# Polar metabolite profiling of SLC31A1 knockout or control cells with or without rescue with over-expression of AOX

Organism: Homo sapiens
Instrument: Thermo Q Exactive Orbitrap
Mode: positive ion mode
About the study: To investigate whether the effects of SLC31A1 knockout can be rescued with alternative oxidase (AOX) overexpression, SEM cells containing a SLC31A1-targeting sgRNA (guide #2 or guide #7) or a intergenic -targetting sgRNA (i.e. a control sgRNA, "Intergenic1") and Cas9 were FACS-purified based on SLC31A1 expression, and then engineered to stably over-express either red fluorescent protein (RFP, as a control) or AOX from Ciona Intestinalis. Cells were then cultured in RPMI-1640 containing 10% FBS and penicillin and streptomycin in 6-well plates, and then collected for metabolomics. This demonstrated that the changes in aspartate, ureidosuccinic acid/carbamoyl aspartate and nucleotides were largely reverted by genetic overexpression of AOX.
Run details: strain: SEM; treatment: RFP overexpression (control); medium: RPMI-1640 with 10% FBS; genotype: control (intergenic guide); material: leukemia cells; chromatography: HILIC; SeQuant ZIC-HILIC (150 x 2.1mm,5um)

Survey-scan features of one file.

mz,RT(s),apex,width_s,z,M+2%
113.107,185,6.0e4,78,-,-
349.067,185,5.6e4,25,-,-
147.076,185,5.5e4,10,-,-
160.060,185,5.0e4,21,-,-
326.105,185,4.8e4,18,-,-
97.076,185,4.5e4,10,-,-
186.112,185,4.3e4,12,-,-
188.092,186,1.9e5,43,-,-
217.071,186,9.6e4,27,-,-
548.011,186,8.3e4,18,-,-
255.097,186,6.6e4,18,-,-
200.092,186,6.0e4,62,-,-
180.175,186,5.7e4,16,-,-
187.180,186,4.9e4,9,-,-
214.071,188,2.1e5,47,-,-
156.066,188,2.1e5,65,-,-
185.082,188,1.1e5,25,-,-
246.170,188,1.0e5,31,-,-
97.101,188,9.7e4,10,-,-
211.071,188,7.0e4,58,-,-
253.082,188,6.9e4,27,-,-
329.097,188,6.7e4,16,-,-
380.035,188,6.2e4,28,-,-
206.102,188,5.5e4,16,-,-
311.073,189,2.4e5,10,-,-
185.085,189,2.1e5,21,-,-
208.108,189,1.1e5,18,-,-
158.081,189,8.0e4,75,-,-
267.097,189,7.6e4,48,-,-
185.158,189,7.2e4,22,-,-
97.652,189,6.7e4,12,-,-
278.145,189,5.3e4,25,-,-
268.118,189,5.2e4,24,-,-
183.102,189,4.5e4,27,-,-
252.109,189,4.3e4,13,-,-
371.314,189,4.3e4,78,-,-
905.889,191,2.8e5,18,1,-
186.089,191,2.2e5,21,-,-
245.065,191,2.1e5,22,-,-
234.133,191,1.2e5,50,-,-
532.015,191,9.4e4,15,-,-
199.108,191,8.1e4,25,-,-
119.060,191,7.4e4,24,-,-
721.502,191,7.1e4,114,-,-
193.163,191,7.0e4,16,-,-
169.061,191,5.8e4,21,-,-
373.123,191,5.3e4,13,-,-
195.088,191,4.2e4,58,-,-
523.955,192,2.3e5,19,-,-
183.076,192,1.9e5,52,-,-
302.050,192,1.8e5,16,-,-
487.004,192,7.4e4,28,-,-
385.048,192,6.7e4,22,-,-
422.976,192,6.3e4,22,-,-
174.149,192,5.7e4,27,-,-
382.069,192,4.8e4,34,-,-
905.589,192,4.6e4,18,-,-
121.040,192,4.2e4,9,-,-
846.896,194,3.3e5,12,1,27
153.066,194,7.5e4,70,-,-
194.085,194,6.4e4,79,-,-
381.019,194,6.2e4,15,-,-
428.950,194,6.0e4,31,-,-
142.050,194,5.8e4,38,-,-
302.243,194,4.5e4,15,-,-
445.051,194,3.9e4,25,-,-
96.044,194,3.5e4,9,-,-
185.083,195,2.5e5,22,-,-
126.055,195,1.5e5,49,-,-
185.078,195,5.2e4,16,-,-
480.948,195,5.2e4,49,-,-
237.196,195,5.1e4,38,-,-
247.088,195,4.4e4,31,-,-
242.066,195,4.3e4,52,-,-
152.071,197,3.1e5,16,-,-
124.039,197,1.3e5,34,-,-
411.943,197,1.1e5,61,-,-
213.098,197,9.8e4,36,-,-
211.088,197,9.1e4,22,-,-
187.060,197,7.6e4,22,-,-
134.060,197,7.4e4,18,-,-
193.078,197,5.6e4,10,-,-
80.049,197,5.1e4,22,-,-
182.066,197,4.5e4,10,-,-
315.088,197,4.0e4,9,-,-
135.055,197,3.6e4,87,-,-
120.068,198,1.7e5,38,-,-
269.046,198,1.7e5,9,-,-
131.034,198,1.6e5,16,-,-
323.103,198,1.2e5,10,-,-
235.007,198,1.1e5,18,-,-
165.066,198,9.5e4,27,-,-
176.092,198,8.4e4,80,-,-
122.079,198,5.9e4,16,-,-
730.533,198,5.5e4,18,-,-
209.102,198,3.9e4,38,-,-
239.128,198,3.4e4,18,-,-
459.975,198,3.1e4,10,-,-
168.066,200,3.2e5,46,-,-
359.107,200,2.7e5,21,-,-
479.944,200,2.4e5,49,-,-
177.066,200,8.5e4,40,-,-
115.039,200,4.3e4,10,-,-
445.727,200,4.3e4,12,-,-
147.055,200,3.8e4,121,-,-
277.200,200,3.2e4,121,-,-
150.055,201,1.0e5,24,-,-
377.144,201,7.6e4,19,-,-
146.118,201,4.0e4,22,-,-
107.060,201,3.9e4,22,-,-
128.034,201,3.4e4,10,-,-
95.060,203,1.8e5,15,-,-
412.935,203,7.1e4,74,-,-
333.152,203,3.2e4,10,-,-
171.076,204,1.5e5,32,-,-
214.091,204,1.2e5,115,-,-
226.074,206,4.2e4,19,-,-
445.722,206,4.0e4,18,-,-
127.087,207,3.7e5,24,-,-
270.315,207,6.5e4,47,-,-
266.075,207,3.5e4,18,-,-
136.039,207,2.8e4,15,-,-
215.066,209,5.5e4,44,-,-
664.455,209,4.5e4,27,-,-
368.263,209,2.8e4,15,-,-
269.113,210,9.4e4,43,-,-
449.980,210,6.6e4,59,-,-
265.062,211,5.6e4,43,-,-
259.081,213,2.3e5,61,-,-
257.063,213,1.3e5,61,-,-
133.076,213,1.2e5,56,-,-
270.061,213,6.8e4,46,-,-
248.113,213,4.0e4,47,-,-
156.102,213,3.7e4,21,-,-
230.066,214,2.3e5,22,-,-
229.118,214,8.4e4,21,-,-
90.108,214,6.6e4,10,-,-
445.728,214,5.4e4,12,-,-
870.939,214,4.9e4,77,-,-
180.102,214,4.2e4,13,-,-
375.091,214,4.1e4,34,-,-
256.967,214,4.0e4,46,-,-
177.112,214,4.0e4,43,-,-
326.253,214,3.6e4,99,-,-
294.116,214,3.3e4,13,-,-
90.547,214,3.2e4,31,-,-
272.088,214,3.0e4,12,-,-
243.061,214,2.9e4,50,-,-
257.187,216,4.0e4,19,-,-
241.071,216,3.6e4,12,-,-
203.062,216,3.0e4,43,-,-
179.064,217,3.6e4,104,-,-
206.083,217,3.0e4,27,-,-
269.107,217,2.5e4,12,-,-
151.087,219,1.7e5,62,-,-
150.112,219,1.0e5,15,-,-
193.143,219,4.9e4,25,-,-
199.027,219,4.2e4,15,-,-
197.128,219,3.5e4,19,-,-
178.050,219,3.4e4,22,-,-
446.233,219,3.3e4,10,-,-
681.477,219,2.7e4,7,-,-
186.149,219,2.4e4,22,-,-
240.069,220,2.7e5,37,-,-
446.009,220,1.8e5,40,-,-
449.968,220,1.5e5,67,-,-
179.082,220,1.3e5,25,-,-
810.002,220,8.3e4,9,-,-
154.050,220,7.8e4,35,-,-
111.493,220,5.0e4,62,-,-
158.118,220,3.1e4,13,-,-
205.090,220,2.5e4,13,-,-
143.154,220,2.5e4,22,-,-
268.104,222,2.2e5,22,-,-
114.055,222,3.8e4,64,-,-
167.107,222,3.1e4,18,-,-
331.002,222,2.9e4,12,-,-
482.404,222,2.8e4,34,-,-
400.253,223,2.9e4,28,-,-
270.097,225,9.5e4,47,-,-
144.175,225,4.3e4,84,-,-
110.060,225,3.0e4,58,-,-
344.116,226,3.7e5,37,-,-
257.066,226,1.4e5,52,-,-
257.095,226,5.8e4,62,-,-
461.206,226,3.5e4,15,-,-
384.294,226,3.3e4,16,-,-
193.134,226,3.1e4,12,-,-
150.063,226,3.0e4,13,-,-
74.060,228,3.6e5,9,-,-
369.109,228,4.8e4,22,-,-
414.225,228,3.8e4,9,-,-
136.076,228,3.4e4,12,-,-
252.107,228,3.4e4,19,-,-
257.185,228,3.4e4,6,-,-
341.097,229,1.0e5,71,-,-
208.016,229,2.7e4,18,-,-
258.074,231,1.3e5,56,-,-
257.091,231,1.2e5,56,-,-
230.102,231,4.1e4,49,-,-
